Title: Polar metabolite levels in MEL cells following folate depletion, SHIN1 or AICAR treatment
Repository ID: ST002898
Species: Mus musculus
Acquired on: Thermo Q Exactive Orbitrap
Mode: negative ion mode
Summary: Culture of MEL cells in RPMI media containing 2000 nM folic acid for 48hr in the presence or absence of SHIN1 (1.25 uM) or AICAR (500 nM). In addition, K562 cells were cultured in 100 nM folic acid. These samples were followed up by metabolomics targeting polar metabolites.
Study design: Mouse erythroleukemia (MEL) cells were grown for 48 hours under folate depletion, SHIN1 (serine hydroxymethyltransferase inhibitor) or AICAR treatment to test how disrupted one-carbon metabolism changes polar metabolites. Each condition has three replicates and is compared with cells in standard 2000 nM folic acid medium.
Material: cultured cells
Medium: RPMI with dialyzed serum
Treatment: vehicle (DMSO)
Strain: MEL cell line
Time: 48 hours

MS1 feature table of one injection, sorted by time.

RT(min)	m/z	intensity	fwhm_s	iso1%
2.06	130.041	3.5e5	6	-
2.06	148.051	3.5e5	17	-
2.06	120.057	3.4e5	7	-
2.06	163.062	3.2e5	13	-
2.06	121.052	3.1e5	7	-
2.06	133.052	2.6e5	7	-
2.06	118.041	2.6e5	7	-
2.06	105.046	2.1e5	17	-
2.06	255.014	2.1e5	10	-
2.06	150.067	2.1e5	17	-
2.06	134.036	2.1e5	20	-
2.06	186.078	2.0e5	17	-
2.06	162.067	1.8e5	26	-
2.06	159.067	1.8e5	10	-
2.06	147.067	1.7e5	10	-
2.06	175.062	1.7e5	20	-
2.06	189.078	1.5e5	30	-
2.06	144.056	1.4e5	20	-
2.06	177.078	1.3e5	17	-
2.06	160.051	1.2e5	26	-
2.06	197.049	1.2e5	6	-
2.06	146.072	1.1e5	10	-
2.06	210.078	1.1e5	13	-
2.06	225.089	8.9e4	14	-
2.08	243.014	7.8e5	9	-
2.08	333.091	5.9e5	9	14
2.08	192.049	5.1e5	9	-
2.08	122.036	2.2e5	17	-
2.08	409.236	2.1e5	16	-
2.08	542.345	2.0e5	16	-
2.08	554.310	1.9e5	13	-
2.08	316.031	1.9e5	9	-
2.08	176.071	1.4e5	12	-
2.08	282.073	1.3e5	16	-
2.08	452.278	1.3e5	16	-
2.08	313.056	1.3e5	12	-
2.08	229.046	1.2e5	7	-
2.08	289.101	1.1e5	6	-
2.08	201.113	1.0e5	7	-
2.08	528.293	9.1e4	13	-
2.08	251.030	8.7e4	26	-
2.08	177.092	8.4e4	9	-
2.08	221.082	8.3e4	10	-
2.11	168.030	1.1e6	7	6
2.11	209.056	9.5e5	9	-
2.11	83.025	3.8e5	13	-
2.11	91.030	2.8e5	13	-
2.11	125.012	2.6e5	7	-
2.11	273.061	2.3e5	9	-
2.11	281.041	2.0e5	9	-
2.11	313.129	1.9e5	9	-
2.11	92.025	1.8e5	13	-
2.11	397.236	1.1e5	13	-
2.11	434.095	8.6e4	14	-
2.13	285.025	7.2e5	9	12
2.13	210.041	4.9e5	16	-
2.13	240.160	3.1e5	10	-
2.13	283.191	2.7e5	13	-
2.13	238.035	2.7e5	12	-
2.13	211.024	2.6e5	9	-
2.13	309.183	1.8e5	12	-
2.13	353.210	1.6e5	13	-
2.13	111.056	1.5e5	12	-
2.13	470.254	1.4e5	26	48
2.13	230.067	1.2e5	14	-
2.13	709.612	9.2e4	27	-
2.13	98.996	9.1e4	7	-
2.13	169.123	8.8e4	14	-
2.13	402.068	8.1e4	9	-
2.15	319.118	5.9e5	9	16
2.15	270.061	3.9e5	17	-
2.15	227.019	3.8e5	10	-
2.15	465.105	2.3e5	10	-
2.15	423.095	2.1e5	12	-
2.15	370.108	1.7e5	9	-
2.15	229.134	1.7e5	9	-
2.15	314.015	1.6e5	10	-
2.15	151.113	1.3e5	7	-
2.15	239.104	1.2e5	10	-
2.18	173.009	1.0e6	7	-
2.18	72.993	9.2e5	7	-
2.18	109.040	7.3e5	17	-
2.18	133.014	7.0e5	6	-
2.18	141.092	2.0e5	14	-
2.20	225.051	7.8e5	9	-
2.20	515.084	5.8e5	9	21
2.20	203.019	4.8e5	14	-
2.20	265.157	4.7e5	10	-
2.20	448.307	3.5e5	12	30
2.20	166.014	2.6e5	13	-
2.20	593.062	2.0e5	7	-
2.20	113.061	1.7e5	12	-
2.20	514.088	1.5e5	7	-
2.20	266.030	1.4e5	12	-
2.20	483.261	9.1e4	23	52
2.20	185.118	8.4e4	16	-
2.23	228.051	9.7e5	9	-
2.23	264.998	8.3e5	9	11
2.23	255.062	6.1e5	7	-
2.23	249.160	3.6e5	9	-
2.23	187.007	2.8e5	9	-
2.23	481.100	2.3e5	9	-
2.23	275.040	1.8e5	12	-
2.23	284.041	1.5e5	16	-
2.23	331.067	1.4e5	17	-
2.23	362.073	1.3e5	10	-
2.23	85.004	1.1e5	19	-
2.23	165.030	9.4e4	10	-
2.23	347.062	9.0e4	36	-
2.23	152.046	8.3e4	19	-
2.25	283.046	6.5e5	9	-
2.25	244.046	5.4e5	9	-
2.25	113.012	4.7e5	9	-
2.25	209.093	3.7e5	7	-
2.25	295.057	2.9e5	7	-
2.25	228.160	2.5e5	6	-
2.25	171.102	2.4e5	13	-
2.25	111.045	1.6e5	7	-
2.25	237.040	1.6e5	7	-
2.25	218.067	1.6e5	10	-
2.25	127.076	1.5e5	6	-
2.25	452.109	1.5e5	9	-
2.25	348.057	1.4e5	4	-
2.25	308.234	1.3e5	6	-
2.25	243.051	1.3e5	16	-
2.25	225.003	1.3e5	9	-
2.25	607.115	1.2e5	9	-
2.25	213.077	1.1e5	11	-
2.25	224.067	9.7e4	10	-
2.25	353.062	9.6e4	16	-
2.25	276.072	9.0e4	27	-
2.25	239.067	8.6e4	33	-
2.25	230.030	8.6e4	6	-
2.25	198.004	8.4e4	10	-
2.27	159.030	9.7e5	13	8
2.27	211.036	9.1e5	9	-
2.27	219.051	8.6e5	6	-
2.27	226.035	7.4e5	17	8
2.27	405.084	7.0e5	6	-
2.27	453.105	6.7e5	7	19
2.27	196.025	6.6e5	20	-
2.27	181.062	6.6e5	10	-
2.27	199.025	6.4e5	14	-
2.27	272.077	6.1e5	9	-
2.27	333.046	6.0e5	9	-
2.27	183.030	5.9e5	7	-
2.27	526.165	5.6e5	6	-
2.27	298.057	4.9e5	10	-
2.27	323.107	4.8e5	4	-
2.27	483.116	4.5e5	43	22
2.27	151.051	4.5e5	9	-
2.27	254.697	3.9e5	9	33
2.27	163.051	3.0e5	9	-
2.27	227.067	2.8e5	9	-
2.27	319.067	2.8e5	6	-
2.27	242.067	2.7e5	6	-
2.27	263.076	2.6e5	6	-
2.27	283.057	2.6e5	9	-
2.27	152.035	2.3e5	22	-
2.27	344.062	2.3e5	10	-
2.27	421.079	2.1e5	9	-
2.27	807.598	2.1e5	81	-
2.27	254.067	2.0e5	10	-
2.27	376.088	2.0e5	9	-
2.27	265.046	2.0e5	10	-
2.27	404.086	1.9e5	9	-
2.27	378.241	1.8e5	9	-
2.27	224.056	1.8e5	9	-
2.27	155.035	1.7e5	14	-
2.27	157.087	1.7e5	7	-
2.27	271.046	1.7e5	11	-
2.27	297.073	1.7e5	11	-
2.27	290.051	1.6e5	9	-
2.27	414.068	1.6e5	29	-
2.27	211.072	1.5e5	13	-
2.27	344.035	1.5e5	9	-
2.27	237.051	1.5e5	9	-
2.27	307.067	1.5e5	9	-
2.27	218.030	1.5e5	7	-
2.27	240.062	1.5e5	4	-
2.27	328.067	1.4e5	29	-
2.27	341.062	1.4e5	13	-
2.27	330.083	1.4e5	55	-
2.27	192.030	1.3e5	7	-
2.27	439.099	1.2e5	7	-
2.27	398.073	1.2e5	6	-
2.27	300.072	1.2e5	14	-
2.27	215.092	1.2e5	10	-
2.27	245.066	1.2e5	6	-
2.27	183.102	1.2e5	6	-
2.27	386.073	1.1e5	17	-
2.27	180.030	1.1e5	14	-
2.27	201.077	1.1e5	35	-
2.27	239.031	1.1e5	10	-
2.27	153.067	1.1e5	7	-
2.27	482.119	1.0e5	43	-
2.27	185.082	9.5e4	35	-
2.27	301.067	9.1e4	29	-
2.27	363.057	9.0e4	19	-
2.27	139.040	8.6e4	13	-
